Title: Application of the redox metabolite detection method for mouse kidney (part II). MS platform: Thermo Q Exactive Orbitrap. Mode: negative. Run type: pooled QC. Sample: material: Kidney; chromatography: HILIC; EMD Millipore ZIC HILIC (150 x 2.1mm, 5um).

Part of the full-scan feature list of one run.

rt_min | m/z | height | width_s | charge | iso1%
19.78 | 456.857 | 4.8e4 | 8 | - | -
19.78 | 654.785 | 4.4e4 | 6 | - | -
19.78 | 156.908 | 4.4e4 | 19 | - | -
19.78 | 877.712 | 4.3e4 | 9 | - | -
19.78 | 555.813 | 4.1e4 | 9 | - | -
19.78 | 652.758 | 3.9e4 | 3 | - | -
19.80 | 344.877 | 2.7e5 | 33 | - | -
19.80 | 559.816 | 1.8e5 | 22 | - | -
19.80 | 372.894 | 1.6e5 | 40 | - | -
19.80 | 579.811 | 1.5e5 | 21 | 1 | 24
19.80 | 665.781 | 1.3e5 | 19 | - | -
19.80 | 470.838 | 1.1e5 | 18 | - | -
19.80 | 368.384 | 8.9e4 | 10 | - | -
19.80 | 133.087 | 8.6e4 | 39 | - | -
19.80 | 419.867 | 7.2e4 | 4 | - | -
19.80 | 738.760 | 6.7e4 | 12 | - | -
19.80 | 613.802 | 6.2e4 | 16 | - | -
19.80 | 331.894 | 6.1e4 | 7 | - | -
19.80 | 366.887 | 5.5e4 | 6 | - | -
19.80 | 421.851 | 4.6e4 | 6 | - | -
19.80 | 190.944 | 4.2e4 | 37 | - | -
19.80 | 427.855 | 4.0e4 | 7 | - | -
19.80 | 580.794 | 3.9e4 | 6 | - | -
19.80 | 116.035 | 3.8e4 | 6 | - | -
19.80 | 567.803 | 3.7e4 | 15 | - | -
19.83 | 166.957 | 3.4e5 | 42 | - | -
19.83 | 556.807 | 8.4e4 | 28 | 1 | 26
19.83 | 439.863 | 7.1e4 | 6 | - | -
19.83 | 272.922 | 6.0e4 | 9 | - | -
19.83 | 547.809 | 4.6e4 | 6 | - | -
19.83 | 335.882 | 4.4e4 | 4 | - | -
19.83 | 495.835 | 4.0e4 | 4 | - | -
19.83 | 518.850 | 3.9e4 | 7 | - | -
19.85 | 824.729 | 3.0e5 | 27 | - | -
19.85 | 364.874 | 2.0e5 | 39 | - | -
19.85 | 348.388 | 9.2e4 | 21 | - | -
19.85 | 662.773 | 7.6e4 | 16 | - | -
19.85 | 368.872 | 5.7e4 | 5 | - | -
19.85 | 102.990 | 5.6e4 | 37 | - | -
19.85 | 336.900 | 5.1e4 | 15 | - | -
